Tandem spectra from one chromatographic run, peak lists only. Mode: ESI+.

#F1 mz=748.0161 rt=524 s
117.0947(100);157.1089(38);157.1255(46);175.1366(98);233.1780(48);389.2510(38);
447.2936(59);549.3255(43);607.3688(37);665.4137(41);723.4545(40);744.8470(45);
745.1804(51);745.5140(36)

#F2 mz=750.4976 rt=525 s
103.0438(3);117.0956(6);175.1365(4);389.2531(3);447.2930(3);491.2867(3);
549.3231(3);665.4103(3);723.4564(3);747.4863(7);747.8195(8);748.1536(5);
748.4891(3);750.4958(100)

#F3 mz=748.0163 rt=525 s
117.0953(100);157.1261(40);175.1367(67);186.1281(36);233.1786(36);389.2541(39);
447.2972(38);505.3354(33);549.3254(32);607.3688(32);723.4549(32);744.8439(37);
745.1851(40);745.5130(31)

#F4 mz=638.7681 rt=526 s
89.0668(47);115.0802(47);117.0943(88);133.0890(34);157.1268(41);175.1363(100);
233.1781(37);331.2121(39);389.2536(68);447.2931(71);505.3353(54);563.3748(53);
621.4184(33);635.4152(36)

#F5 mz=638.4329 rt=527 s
115.0800(46);117.0955(100);133.0905(48);175.1373(57);233.1785(31);331.2102(39);
371.2415(36);389.2510(66);447.2939(81);505.3380(54);563.3813(54);597.3427(38);
621.4204(50);636.4141(33)

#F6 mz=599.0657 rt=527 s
103.0428(19);117.0957(39);133.0905(16);175.1366(22);331.2103(15);363.1642(17);
389.2527(34);421.2084(18);447.2942(34);505.3351(25);596.0573(100);596.3929(83);
596.7288(63);597.0596(25)

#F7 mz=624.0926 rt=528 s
87.0489(39);89.0652(36);115.0799(41);117.0948(100);133.0900(56);175.1369(41);
389.2506(77);437.2350(35);447.2931(84);505.3300(54);563.3728(44);611.3589(51);
621.4143(63);622.0282(81)

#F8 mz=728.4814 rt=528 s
99.0854(3);117.0580(3);117.0951(7);175.1365(5);186.1259(3);233.1783(3);
389.2161(4);389.2516(4);447.2580(3);447.2910(5);505.2963(3);563.3415(3);
679.4275(3);728.4799(100)

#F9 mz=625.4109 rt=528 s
117.0958(14);133.0907(6);175.1356(11);313.1993(9);331.2134(6);389.2525(13);
404.2388(6);447.2954(15);505.3365(11);553.3231(6);563.3718(6);611.3636(8);
623.7054(6);625.4100(100)

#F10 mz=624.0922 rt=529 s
99.0854(35);115.0790(39);117.0955(74);133.0898(50);175.1371(64);389.2500(100);
437.2368(47);447.2905(88);491.3122(36);505.3368(63);553.3185(40);563.3769(43);
621.4186(65);622.0300(67)

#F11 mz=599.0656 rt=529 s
117.0950(19);175.1366(15);313.2000(6);331.2130(6);389.2534(16);447.2924(15);
505.3338(11);509.2961(6);563.3766(7);596.0560(92);596.3951(100);596.7272(62);
597.0583(19);597.3959(6)

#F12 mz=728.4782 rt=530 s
117.0946(8);175.1362(5);331.2092(3);389.2214(3);389.2502(4);447.2618(3);
447.2942(5);505.2975(3);505.3352(3);563.3481(2);621.3882(3);679.4237(3);
699.4773(2);728.4817(100)

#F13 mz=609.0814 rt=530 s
115.0799(34);117.0959(100);133.0887(55);175.1368(58);331.2118(35);371.2394(39);
389.2497(70);393.2096(41);411.2505(37);447.2932(74);505.3328(64);563.3804(52);
606.0571(34);606.3825(32)

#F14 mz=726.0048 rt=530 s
99.0854(40);117.0592(68);117.0957(100);157.1259(55);175.1378(89);186.1274(39);
233.1765(49);313.1998(37);389.2172(46);389.2508(46);447.2589(44);447.2903(60);
563.3424(43);722.4921(68)

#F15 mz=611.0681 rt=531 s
117.0948(12);133.0908(7);175.1375(5);331.2109(5);389.2517(12);393.2123(6);
440.2698(5);447.2932(12);498.3120(5);505.3346(11);563.3818(5);608.3782(6);
609.3671(5);611.0686(100)

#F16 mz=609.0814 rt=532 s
117.0956(100);157.1276(33);175.1362(53);331.2099(35);371.2450(35);389.2518(73);
393.2076(40);447.2911(78);505.3339(60);509.2930(37);563.3785(48);567.3341(45);
605.7231(85);606.7280(33)

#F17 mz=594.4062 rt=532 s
117.0952(44);133.0895(37);175.1371(37);177.1158(30);313.1970(29);331.2103(29);
349.1847(39);389.2523(67);407.2241(29);447.2915(100);505.3316(51);563.3758(36);
581.3539(28);591.3890(41)

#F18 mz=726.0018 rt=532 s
99.0842(21);115.0780(15);117.0956(47);157.1263(23);175.1360(36);233.1771(24);
389.2143(17);447.2921(24);505.3054(15);679.4304(18);699.4785(16);721.9948(15);
722.4921(100);722.9983(47)

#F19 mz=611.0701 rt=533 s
87.0489(10);99.0850(7);117.0956(16);175.1357(9);313.1993(7);331.2103(8);
389.2502(16);393.2120(8);447.2951(14);498.3136(6);505.3318(14);563.3766(6);
609.3680(8);611.0676(100)

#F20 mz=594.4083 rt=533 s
117.0959(100);133.0910(43);157.1267(35);175.1378(89);331.2097(62);349.1835(53);
389.2511(64);447.2881(91);505.3303(53);563.3673(37);581.3547(33);591.0529(52);
591.3817(52);592.1317(54)

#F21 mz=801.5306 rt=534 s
99.0851(3);117.0961(7);157.1268(3);175.1365(5);186.1283(3);233.1789(3);
389.2506(4);447.2960(5);505.3365(4);593.3565(3);651.3920(4);709.4405(3);
767.4773(3);801.5295(100)

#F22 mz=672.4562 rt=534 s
117.0952(9);133.0908(6);157.1266(6);175.1377(7);177.1139(4);233.1780(3);
389.2564(5);447.2911(5);505.3333(5);563.3785(4);669.0956(5);669.4431(26);
669.9521(14);670.4574(100)

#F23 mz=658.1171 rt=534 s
87.0493(31);115.0793(46);117.0957(100);133.0907(71);175.1360(57);177.1150(31);
233.1761(32);447.2913(51);505.3340(53);563.3783(41);579.3677(31);654.7544(37);
655.0972(72);655.4319(54)

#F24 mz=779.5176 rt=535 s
103.0434(3);117.0953(7);157.1256(4);175.1368(5);186.1274(4);233.1783(3);
389.2535(4);447.2947(6);491.2828(3);505.3365(3);607.3687(4);665.4138(3);
723.4518(3);779.5173(100)

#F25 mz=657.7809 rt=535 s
89.0643(31);99.0853(27);115.0806(32);117.0958(100);133.0904(55);175.1362(55);
177.1147(33);233.1775(29);389.2500(49);447.2944(37);505.3299(40);654.7571(48);
655.0938(47);655.4280(45)

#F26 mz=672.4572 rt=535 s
117.0940(11);133.0904(9);157.1251(6);175.1358(11);177.1165(8);233.1792(5);
389.2538(8);447.2923(13);505.3353(7);563.3766(6);669.0912(5);669.4424(26);
669.9496(18);670.4591(100)

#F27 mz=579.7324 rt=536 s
117.0950(42);175.1377(42);299.1436(79);313.2000(62);331.2136(33);363.2041(33);
371.2450(32);389.2508(64);421.2523(31);447.2930(100);505.3323(43);563.3763(53);
576.3743(36);576.7067(57)

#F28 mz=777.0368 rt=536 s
99.0856(32);115.0794(30);117.0955(100);157.1096(33);157.1254(48);175.1361(89);
233.1780(39);389.2526(35);433.2407(34);447.2905(47);491.2864(32);505.3390(37);
665.4048(32);723.4473(41)

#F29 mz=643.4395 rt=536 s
87.0498(31);99.0848(35);117.0957(100);133.0898(65);175.1371(75);177.1134(35);
389.2552(53);433.2751(37);447.2886(49);505.3341(60);563.3759(32);640.0786(63);
640.4219(65);640.7502(30)

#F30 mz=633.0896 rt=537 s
103.0434(6);117.0948(16);133.0906(7);175.1371(15);338.0924(6);389.2542(10);
447.2935(13);505.3319(8);563.3780(6);630.0807(100);630.4142(85);630.7500(57);
631.0812(25);631.4142(9)

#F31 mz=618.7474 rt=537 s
99.0850(27);115.0796(22);117.0949(35);175.1351(32);233.1765(19);331.2112(20);
363.1631(20);389.2559(49);447.2920(32);505.3384(28);615.4026(92);615.7402(100);
616.0747(66);616.4089(45)

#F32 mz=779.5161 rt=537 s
99.0858(4);117.0953(8);157.1100(3);157.1255(4);175.1369(7);186.1272(4);
233.1777(3);389.2537(3);447.2903(5);491.2848(3);505.3357(3);549.3247(4);
723.4478(4);779.5172(100)

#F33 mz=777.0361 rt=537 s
99.0854(30);103.0434(31);108.0899(30);115.0788(40);117.0956(99);157.1073(36);
157.1272(42);175.1358(100);233.1778(55);389.2560(34);447.2933(58);505.3325(40);
723.4538(38);773.5223(61)

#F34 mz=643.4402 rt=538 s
99.0855(48);117.0952(99);133.0905(70);157.1248(57);175.1374(100);233.1779(43);
389.2541(77);447.2922(83);462.2819(34);505.3350(69);563.3780(42);611.3633(35);
621.4155(42);640.4219(55)

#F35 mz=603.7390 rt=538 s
87.0494(23);117.0955(68);157.1259(22);175.1362(59);233.1788(28);313.2005(34);
331.2087(31);389.2513(51);447.2935(67);505.3318(56);563.3760(30);600.7278(100);
601.0604(77);601.3948(50)

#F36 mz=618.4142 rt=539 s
117.0952(15);157.1267(6);175.1378(10);233.1774(9);389.2527(9);447.2957(17);
505.3399(11);563.3763(7);615.0574(8);615.4040(93);615.7407(100);616.0744(59);
616.4082(24);616.7457(6)

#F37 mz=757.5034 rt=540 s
117.0949(9);157.1266(4);175.1372(8);186.1270(4);389.2166(4);389.2512(5);
447.2586(4);447.2940(6);505.3004(4);505.3355(6);563.3704(4);679.4364(4);
737.4764(4);757.5028(100)

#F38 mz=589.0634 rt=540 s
117.0943(39);175.1360(31);233.1769(30);299.1406(100);300.1470(78);301.1570(55);
333.1551(33);389.2547(60);447.2933(53);505.3371(36);563.3755(44);586.0565(73);
586.3907(50);586.7269(41)

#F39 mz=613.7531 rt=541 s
87.0491(26);117.0944(88);133.0904(45);157.1259(28);175.1360(57);349.1831(27);
355.0724(26);389.2512(63);447.2890(65);505.3336(68);563.3731(42);610.7285(30);
611.3885(100);611.8912(53)

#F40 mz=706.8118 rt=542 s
89.0640(58);117.0953(100);133.0900(59);144.0818(35);175.1361(91);177.1151(51);
233.1785(54);389.2465(33);447.2880(34);505.3403(36);648.7657(34);649.1068(36);
649.4399(44);670.4583(36)

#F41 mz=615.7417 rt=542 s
117.0947(10);133.0895(7);175.1361(9);349.1854(8);371.2397(7);389.2479(16);
447.2896(15);476.2983(5);505.3337(11);534.3405(5);563.3729(10);581.3484(6);
612.7213(5);615.7379(100)

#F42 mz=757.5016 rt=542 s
115.0794(4);117.0591(4);117.0949(10);157.1248(5);175.1366(9);233.1768(5);
389.2159(4);389.2550(8);447.2955(6);505.3315(6);563.3723(5);621.3810(4);
737.4875(5);757.5008(100)

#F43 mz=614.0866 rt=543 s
87.0494(28);117.0949(100);133.0895(33);175.1358(50);331.2088(27);349.1838(56);
389.2527(74);447.2914(86);505.3316(74);563.3725(51);581.3533(29);610.7240(29);
611.3882(62);611.8887(41)

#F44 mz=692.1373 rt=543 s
115.0796(37);117.0949(100);133.0895(51);157.1244(30);175.1360(60);233.1776(30);
389.2513(35);447.2925(47);505.3287(35);563.3743(36);621.4194(27);688.7841(34);
689.1125(34);689.4474(31)

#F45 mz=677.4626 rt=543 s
87.0485(37);99.0858(40);115.0782(35);117.0950(82);133.0898(76);175.1361(72);
177.1149(50);233.1749(35);447.2905(53);637.4136(29);667.4257(28);674.1072(55);
674.4427(100);674.7744(57)

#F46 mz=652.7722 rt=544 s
99.0855(31);103.0428(35);115.0792(32);117.0950(68);133.0898(29);175.1358(61);
233.1765(33);389.2505(36);447.2956(50);563.3725(27);649.4205(88);649.7573(100);
650.0961(50);650.4277(43)

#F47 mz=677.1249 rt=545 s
87.0492(49);89.0646(42);99.0854(53);115.0788(33);117.0947(100);133.0903(77);
157.1262(51);175.1371(62);177.1148(34);389.2491(31);447.2940(46);674.1081(73);
674.4398(71);674.7794(58)

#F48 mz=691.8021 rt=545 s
99.0848(33);115.0798(37);117.0952(100);133.0898(51);175.1366(70);177.1145(41);
389.2502(44);447.2962(51);505.3350(43);563.3720(33);679.4608(36);688.4448(62);
688.7776(62);689.1132(44)

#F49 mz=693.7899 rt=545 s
99.0858(7);115.0795(7);117.0953(24);133.0904(8);144.0813(6);175.1367(13);
177.1171(6);233.1763(7);389.2527(10);447.2919(13);505.3338(11);563.3727(9);
621.4189(7);693.7892(100)

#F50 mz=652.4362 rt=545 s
117.0947(26);157.1254(11);175.1363(26);233.1777(12);389.2524(16);447.2873(14);
505.3320(14);621.4152(14);649.0716(14);649.4274(89);649.7615(100);650.0957(59);
650.4274(26);650.7585(15)

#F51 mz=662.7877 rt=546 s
87.0489(48);89.0654(47);115.0803(51);117.0961(100);133.0894(57);175.1374(76);
177.1137(45);389.2497(51);447.2935(44);505.3356(45);563.3730(35);659.4335(80);
659.7661(87);660.1033(48)

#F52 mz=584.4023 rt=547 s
117.0957(36);175.1383(29);299.1413(100);301.1555(24);313.2028(33);371.2390(24);
389.2537(87);435.2560(33);447.2945(76);505.3325(34);551.3419(29);563.3770(29);
581.3827(31);582.3663(34)

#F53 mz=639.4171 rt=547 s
87.0492(11);99.0854(6);115.0801(6);117.0952(12);133.0892(5);175.1365(11);
233.1782(7);389.2505(12);447.2925(12);505.3319(11);563.3804(7);637.4387(7);
637.6832(6);639.4129(100)

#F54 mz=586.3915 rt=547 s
117.0953(13);233.1771(6);299.1410(20);300.1454(6);301.1555(9);313.1997(7);
389.2547(13);447.2962(15);505.3351(12);551.3405(6);584.3754(10);584.6309(6);
584.8756(6);586.3895(100)

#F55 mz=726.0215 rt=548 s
117.0952(100);157.1258(38);175.1367(91);186.1275(42);233.1767(40);389.2516(76);
447.2933(80);505.3350(81);563.3771(68);621.4182(60);679.4600(40);722.8033(57);
723.1393(37);723.4694(41)

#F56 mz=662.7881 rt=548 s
99.0861(46);115.0798(33);117.0953(100);133.0901(76);157.1249(35);175.1370(73);
233.1774(37);389.2504(66);447.2888(67);505.3311(49);563.3723(36);611.3623(44);
659.4373(42);659.7630(46)

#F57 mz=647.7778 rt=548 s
99.0844(31);117.0960(80);133.0900(45);157.1253(42);175.1370(75);177.1153(36);
233.1789(45);389.2519(41);447.2945(60);505.3267(48);621.4159(35);644.7574(66);
645.0908(100);645.4243(56)

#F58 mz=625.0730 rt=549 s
99.0849(5);117.0950(15);175.1362(9);313.1983(5);331.2121(6);389.2509(16);
435.2213(5);447.2946(16);461.2775(6);505.3371(13);563.3792(9);621.4130(8);
622.0326(6);625.0718(100)

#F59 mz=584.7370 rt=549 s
117.0967(58);133.0903(36);175.1367(39);299.1393(100);313.1974(31);331.2078(31);
389.2559(31);447.2916(97);505.3392(30);563.3746(35);581.3825(57);581.7147(31);
582.3661(36);582.8692(44)

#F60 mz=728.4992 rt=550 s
117.0955(6);157.1071(3);175.1366(5);186.1280(3);233.1784(3);313.2013(3);
331.2123(3);389.2523(6);447.2939(8);505.3354(6);563.3767(6);621.4177(5);
679.4595(4);728.4993(100)

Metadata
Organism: Mus musculus
Mass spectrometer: impact
This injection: infection phase: post; material: feces; time: day 17 post-infection; health: Chagas disease (infected); method: LC-MS C18 positive ESI, maXis Impact; extract: 50% methanol; treatment: Trypanosoma cruzi infection (CL+Luc); latitude and longitude as deposited: 32.84 N, 117.26 W
